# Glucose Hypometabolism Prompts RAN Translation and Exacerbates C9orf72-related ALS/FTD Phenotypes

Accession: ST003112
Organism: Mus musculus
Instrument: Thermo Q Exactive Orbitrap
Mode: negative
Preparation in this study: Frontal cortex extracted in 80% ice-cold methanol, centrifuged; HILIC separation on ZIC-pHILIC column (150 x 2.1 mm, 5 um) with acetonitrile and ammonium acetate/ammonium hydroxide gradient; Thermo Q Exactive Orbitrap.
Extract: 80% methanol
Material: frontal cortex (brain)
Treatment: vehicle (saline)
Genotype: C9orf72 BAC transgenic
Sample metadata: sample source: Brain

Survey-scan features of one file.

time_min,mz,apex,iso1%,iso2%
9.22,125.900,5.2e4,-,-
9.22,108.996,4.5e4,-,-
9.22,257.176,3.2e4,-,-
9.22,340.924,2.7e4,-,-
9.24,363.093,6.4e4,-,-
9.24,384.118,4.2e4,-,-
9.24,174.077,4.1e4,-,-
9.24,181.009,3.3e4,-,-
9.24,109.029,2.8e4,-,-
9.24,88.909,2.4e4,-,-
9.24,145.025,2.3e4,-,-
9.26,127.076,9.3e4,-,-
9.26,305.023,5.8e4,-,-
9.26,336.899,5.0e4,-,-
9.26,292.050,3.4e4,-,-
9.26,391.021,2.5e4,-,-
9.26,406.902,2.5e4,-,-
9.26,202.083,2.2e4,-,-
9.28,223.020,1.2e5,-,-
9.28,245.043,4.7e4,-,-
9.28,167.035,3.6e4,-,-
9.28,157.025,3.2e4,-,-
9.28,258.921,3.1e4,-,-
9.28,257.139,2.9e4,-,-
9.28,141.011,2.7e4,-,-
9.30,232.925,1.4e5,-,-
9.30,267.072,1.1e5,-,-
9.30,89.002,8.6e4,-,-
9.30,205.083,5.5e4,-,-
9.30,209.934,3.6e4,-,-
9.30,276.932,3.0e4,-,-
9.30,234.976,3.0e4,-,-
9.30,352.105,2.8e4,-,-
9.32,209.067,7.1e4,-,-
9.32,310.902,4.2e4,-,-
9.32,254.961,3.6e4,-,-
9.32,243.028,3.4e4,-,-
9.32,246.981,3.4e4,-,-
9.32,263.012,2.8e4,-,-
9.32,292.892,2.4e4,-,-
9.32,125.044,2.3e4,-,-
9.32,290.088,2.2e4,-,-
9.34,215.838,1.1e5,-,-
9.34,174.955,9.4e4,-,-
9.34,300.921,9.2e4,-,-
9.34,300.870,7.4e4,-,-
9.34,442.962,5.1e4,-,-
9.34,188.905,5.0e4,-,-
9.34,292.946,4.9e4,-,-
9.34,217.836,4.1e4,-,-
9.34,328.964,3.9e4,-,-
9.34,316.739,2.9e4,-,-
9.34,362.969,2.8e4,-,-
9.34,130.957,2.4e4,-,-
9.34,251.041,2.2e4,-,-
9.34,133.052,2.2e4,-,-
9.34,100.012,2.2e4,-,-
9.34,198.008,2.1e4,-,-
9.37,208.935,3.0e5,-,-
9.37,173.957,1.5e5,15,-
9.37,228.000,1.3e5,-,-
9.37,210.932,1.2e5,-,-
9.37,154.947,1.1e5,-,-
9.37,286.912,7.8e4,-,-
9.37,364.985,5.9e4,-,-
9.37,440.947,4.5e4,-,-
9.37,233.978,4.2e4,-,-
9.37,288.909,3.9e4,-,-
9.37,272.883,3.4e4,-,-
9.37,250.986,2.6e4,-,-
9.39,170.997,2.1e5,-,-
9.39,161.009,2.0e5,-,-
9.39,383.047,1.8e5,16,-
9.39,194.906,1.3e5,-,-
9.39,381.031,1.2e5,-,-
9.39,401.057,8.0e4,-,-
9.39,253.093,4.8e4,-,-
9.39,203.023,4.3e4,-,-
9.39,382.996,2.7e4,-,-
9.39,259.130,2.2e4,-,-
9.39,321.080,2.2e4,-,-
9.41,305.081,1.5e5,-,-
9.41,275.054,1.5e5,-,-
9.41,404.938,1.5e5,-,-
9.41,234.999,9.7e4,-,-
9.41,327.960,7.5e4,-,-
9.41,369.994,7.4e4,-,-
9.41,372.971,6.1e4,-,-
9.41,390.981,6.1e4,-,-
9.41,363.070,4.8e4,-,-
9.41,277.051,4.5e4,-,-
9.41,431.104,4.4e4,-,-
9.41,447.971,4.1e4,-,-
9.41,338.004,3.6e4,-,-
9.41,317.003,3.3e4,-,-
9.41,139.007,3.3e4,-,-
9.41,302.001,2.8e4,-,-
9.41,152.072,2.3e4,-,-
9.41,335.075,2.2e4,-,-
9.43,137.987,1.1e5,-,-
9.43,388.056,6.3e4,-,-
9.43,436.113,6.3e4,-,-
9.43,223.039,5.2e4,-,-
9.43,279.099,3.7e4,-,-
9.43,119.031,3.7e4,-,-
9.43,226.801,2.7e4,-,-
9.43,366.990,2.5e4,-,-
9.43,237.950,2.2e4,-,-
9.43,429.088,2.1e4,-,-
9.45,333.059,3.6e5,13,-
9.45,327.012,3.1e5,11,-
9.45,302.073,1.4e5,-,-
9.45,398.120,1.1e5,-,-
9.45,221.067,9.6e4,-,-
9.45,253.009,7.0e4,-,-
9.45,344.039,7.0e4,-,-
9.45,154.087,5.8e4,-,-
9.45,421.028,5.3e4,-,-
9.45,409.110,4.2e4,-,-
9.45,224.803,4.1e4,-,-
9.45,404.123,3.6e4,-,-
9.45,129.030,2.7e4,-,-
9.45,237.008,2.7e4,-,-
9.45,400.099,2.3e4,-,-
9.45,197.028,2.2e4,-,-
9.45,139.999,2.2e4,-,-
9.47,242.052,2.8e5,-,-
9.47,175.072,2.7e5,-,-
9.47,164.039,2.3e5,-,-
9.47,145.062,1.6e5,-,-
9.47,320.062,1.1e5,-,-
9.47,344.102,1.1e5,-,-
9.47,241.094,9.7e4,-,-
9.47,410.099,8.9e4,-,-
9.47,784.150,8.0e4,36,-
9.47,356.066,7.5e4,-,-
9.47,125.900,7.3e4,-,-
9.47,469.168,5.8e4,-,-
9.47,83.014,4.6e4,-,-
9.47,149.945,3.4e4,-,-
9.47,228.099,3.3e4,-,-
9.47,306.084,3.2e4,-,-
9.47,270.047,3.2e4,-,-
9.47,146.082,2.7e4,-,-
9.49,573.219,1.6e5,25,-
9.49,324.057,1.2e5,-,-
9.49,171.006,1.2e5,-,-
9.49,427.126,1.1e5,-,-
9.49,232.094,1.1e5,-,-
9.49,347.026,8.7e4,-,-
9.49,302.052,8.4e4,-,-
9.49,308.099,7.7e4,-,-
9.49,286.069,6.8e4,-,-
9.49,338.055,6.1e4,-,-
9.49,353.072,5.2e4,-,-
9.49,312.094,4.2e4,-,-
9.49,203.104,3.9e4,-,-
9.49,274.177,3.6e4,-,-
9.49,118.015,2.2e4,-,-
9.51,540.216,6.1e4,-,-
9.51,419.178,5.7e4,-,-
9.51,177.034,5.4e4,-,-
9.51,157.006,4.8e4,-,-
9.51,269.088,4.5e4,-,-
9.51,431.142,4.5e4,-,-
9.51,312.130,4.4e4,-,-
9.51,671.286,3.8e4,-,-
9.51,108.045,3.7e4,-,-
9.51,173.045,3.7e4,-,-
9.51,322.079,3.3e4,-,-
9.51,426.130,3.2e4,-,-
9.51,349.161,3.1e4,-,-
9.51,182.046,2.7e4,-,-
9.53,302.101,3.5e5,10,-
9.53,644.268,1.2e5,24,-
9.53,346.127,1.1e5,-,-
9.53,318.096,8.8e4,-,-
9.53,413.131,5.5e4,-,-
9.53,153.019,4.2e4,-,-
9.53,119.038,4.0e4,-,-
9.53,906.406,3.7e4,-,-
9.53,79.031,3.5e4,-,-
9.53,99.045,2.7e4,-,-
9.53,119.069,2.4e4,-,-
9.55,292.072,2.7e5,8,36
9.55,306.047,5.6e4,-,-
9.55,338.120,4.7e4,-,-
9.55,304.068,4.4e4,-,-
9.55,141.056,3.0e4,-,-
9.55,319.091,2.8e4,-,-
9.55,139.040,2.5e4,-,-
9.55,125.044,2.4e4,-,-
9.57,370.146,1.7e5,17,-
9.57,122.025,1.4e5,-,-
9.57,775.337,8.8e4,36,-
9.57,179.035,5.1e4,-,-
9.57,171.020,4.4e4,-,-
9.59,518.234,2.1e5,24,-
9.59,342.055,1.4e5,-,-
9.59,304.027,1.1e5,-,-
9.59,780.374,1.0e5,29,-
9.59,94.030,4.9e4,-,-
9.59,250.057,3.5e4,-,-
9.61,149.045,2.8e5,-,-
9.61,130.101,2.6e5,-,-
9.61,130.069,1.7e5,-,-
9.61,911.443,8.6e4,32,-
9.61,545.253,7.7e4,-,-
9.61,213.069,5.3e4,-,-
9.61,135.050,2.8e4,-,-
9.61,144.038,2.5e4,-,-
9.63,297.108,1.3e5,-,-
9.63,322.089,8.5e4,-,-
9.63,97.028,8.3e4,-,-
9.63,159.066,6.7e4,-,-
9.63,228.064,5.0e4,-,-
9.63,299.106,4.9e4,-,-
9.63,359.100,4.1e4,-,-
9.63,150.002,4.1e4,-,-
9.63,119.039,3.9e4,-,-
9.65,785.409,3.4e5,31,10
9.65,187.097,1.9e5,7,-
9.65,282.033,1.6e5,-,-
9.65,89.037,1.3e5,-,-
9.65,916.479,1.2e5,39,-
9.65,168.036,1.2e5,-,-
9.65,262.128,1.2e5,-,-
9.65,169.098,1.2e5,-,-
9.65,297.046,8.7e4,-,-
9.65,125.900,8.5e4,-,-
9.65,228.039,7.9e4,-,-
9.65,239.140,4.8e4,-,-
9.65,272.074,3.9e4,-,-
9.65,313.040,3.2e4,-,-
9.65,807.391,3.2e4,-,-
9.65,427.147,2.9e4,-,-
9.67,166.039,3.3e5,-,-
9.67,226.050,1.2e5,-,-
9.67,220.094,8.8e4,-,-
9.67,288.051,8.5e4,-,-
9.67,279.036,7.7e4,-,-
9.67,321.105,6.8e4,-,-
9.67,138.031,3.0e4,-,-
9.69,211.084,2.0e5,-,-
9.69,211.039,1.5e5,-,-
9.69,299.088,9.8e4,-,-
9.69,341.150,6.8e4,-,-
9.69,273.120,6.6e4,-,-
9.69,118.918,5.6e4,-,-
9.69,143.046,5.4e4,-,-
9.69,171.103,4.5e4,-,-
9.69,304.981,4.3e4,-,-
9.69,227.092,2.9e4,-,-
9.71,367.105,3.7e5,13,-
9.71,136.991,1.4e5,-,-
9.71,366.109,1.0e5,-,-
9.71,360.011,7.0e4,-,-
9.71,285.083,5.0e4,-,-
9.71,159.030,3.8e4,-,-
9.71,167.046,3.4e4,-,-
9.71,88.031,2.8e4,-,-
9.73,361.007,2.3e5,-,-
9.73,88.044,1.4e5,-,-
9.73,122.025,1.4e5,-,-
9.73,152.044,1.2e5,-,-
9.73,293.997,1.0e5,-,-
9.73,215.115,9.4e4,-,-
9.73,88.045,6.7e4,-,-
9.73,118.045,6.4e4,-,-
9.73,190.072,6.3e4,-,-
9.73,171.139,6.1e4,-,-
9.73,130.045,3.7e4,-,-
9.73,112.083,3.3e4,-,-
9.73,433.194,3.2e4,-,-
9.73,326.091,3.0e4,-,-
9.73,246.044,2.4e4,-,-
9.73,168.066,2.2e4,-,-
9.75,113.049,9.5e4,-,-
9.75,248.071,9.3e4,-,-
9.75,118.046,8.9e4,-,-
9.75,301.068,4.6e4,-,-
9.75,122.072,3.2e4,-,-
9.75,150.020,3.1e4,-,-
9.75,142.014,2.9e4,-,-
9.75,97.004,2.8e4,-,-
9.77,110.036,2.3e5,-,-
9.77,359.151,7.3e4,-,-
9.77,249.120,7.0e4,-,-
9.77,676.322,6.3e4,-,-
9.77,96.020,5.2e4,-,-
9.77,112.047,4.2e4,-,-
9.77,112.012,3.1e4,-,-
9.77,172.061,2.8e4,-,-
9.77,115.015,2.6e4,-,-
9.79,108.020,3.2e5,-,-
9.79,228.081,3.2e5,13,-
9.79,214.039,1.8e5,-,-
9.79,306.100,1.1e5,-,-
9.79,125.047,9.3e4,-,-
9.79,358.135,7.7e4,-,-
9.79,88.018,7.6e4,-,-
9.79,169.008,5.0e4,-,-
9.79,313.004,3.0e4,-,-
9.79,391.020,2.8e4,-,-
9.81,189.040,3.3e5,-,-
9.81,161.057,3.1e5,-,-
9.81,143.035,2.6e5,-,-
9.81,226.012,1.4e5,-,-
9.81,162.020,1.1e5,-,-
9.81,119.048,9.9e4,-,-
9.81,378.104,8.9e4,-,-
9.81,237.124,8.9e4,-,-
9.81,208.040,8.5e4,-,-
9.81,302.055,8.3e4,-,-
9.81,83.014,7.1e4,-,-
9.81,130.015,7.0e4,-,-
9.81,379.069,6.6e4,-,-
9.81,127.040,6.2e4,-,-
9.81,300.002,4.8e4,-,-
9.81,318.012,4.6e4,-,-
9.81,230.067,4.4e4,-,-
9.81,238.050,4.4e4,-,-
9.81,220.082,4.3e4,-,-
9.81,98.007,4.3e4,-,-
9.81,201.077,3.7e4,-,-
9.81,353.084,3.4e4,-,-
9.81,326.110,3.3e4,-,-
9.81,341.120,3.3e4,-,-
9.81,327.104,2.7e4,-,-
9.81,150.056,2.4e4,-,-
9.83,145.014,2.7e5,-,-
9.83,290.088,2.6e5,12,-
9.83,242.052,2.6e5,-,-
9.83,328.079,2.5e5,-,-
9.83,161.045,2.3e5,-,-
9.83,72.009,2.0e5,-,-
9.83,346.089,1.7e5,-,-
9.83,71.014,1.6e5,-,-
9.83,122.976,1.1e5,-,-
9.83,212.023,9.8e4,-,-
9.83,436.165,9.4e4,-,-
9.83,253.031,9.2e4,-,-
9.83,245.114,8.5e4,-,-
9.83,170.043,7.4e4,-,-
9.83,294.013,6.3e4,-,-
9.83,104.035,6.1e4,-,-
9.83,151.051,4.8e4,-,-
9.83,188.021,4.8e4,-,-
9.83,128.046,4.5e4,-,-
9.83,259.091,4.4e4,-,-
9.83,276.018,4.3e4,-,-
9.83,262.057,4.2e4,-,-
9.83,164.035,3.8e4,-,-
9.83,162.041,3.7e4,-,-
9.83,259.105,3.4e4,-,-
9.83,152.072,3.4e4,-,-
9.83,256.236,2.9e4,-,-
9.83,362.008,2.9e4,-,-
9.83,187.072,2.5e4,-,-
9.85,113.024,2.8e5,-,-
9.85,283.068,1.7e5,-,-
9.85,155.059,9.2e4,-,-
9.85,125.024,6.9e4,-,-
9.85,169.087,6.2e4,-,-
9.85,188.068,5.9e4,-,-
9.85,305.062,5.6e4,-,-
9.85,141.980,5.6e4,-,-
9.85,232.094,4.9e4,-,-
9.85,184.028,4.7e4,-,-
9.85,98.036,3.3e4,-,-
9.85,213.026,2.7e4,-,-
9.85,130.957,2.4e4,-,-
9.87,115.076,5.0e4,-,-
9.87,101.061,4.2e4,-,-
9.87,250.145,4.1e4,-,-
9.87,199.170,3.8e4,-,-
9.87,203.023,3.1e4,-,-
9.89,166.018,1.8e5,-,-
9.89,271.102,1.8e5,-,-
9.89,311.109,9.2e4,-,-
9.89,180.059,8.2e4,-,-
9.89,176.056,7.4e4,-,-
9.89,140.072,6.3e4,-,-
9.89,277.104,5.6e4,-,-
9.89,200.054,5.4e4,-,-
9.89,295.102,3.4e4,-,-
9.89,424.154,3.4e4,-,-
9.89,215.092,2.9e4,-,-
9.89,280.067,2.7e4,-,-
9.89,251.041,2.6e4,-,-
9.91,328.027,2.4e5,12,17
9.91,307.114,1.5e5,-,-
9.91,156.066,9.5e4,-,-
9.91,323.080,7.7e4,-,-
9.91,293.015,7.6e4,-,-
9.91,125.900,6.4e4,-,-
9.91,309.132,5.9e4,-,-
9.91,369.993,5.0e4,-,-
9.91,159.041,4.9e4,-,-
9.91,305.011,4.8e4,-,-
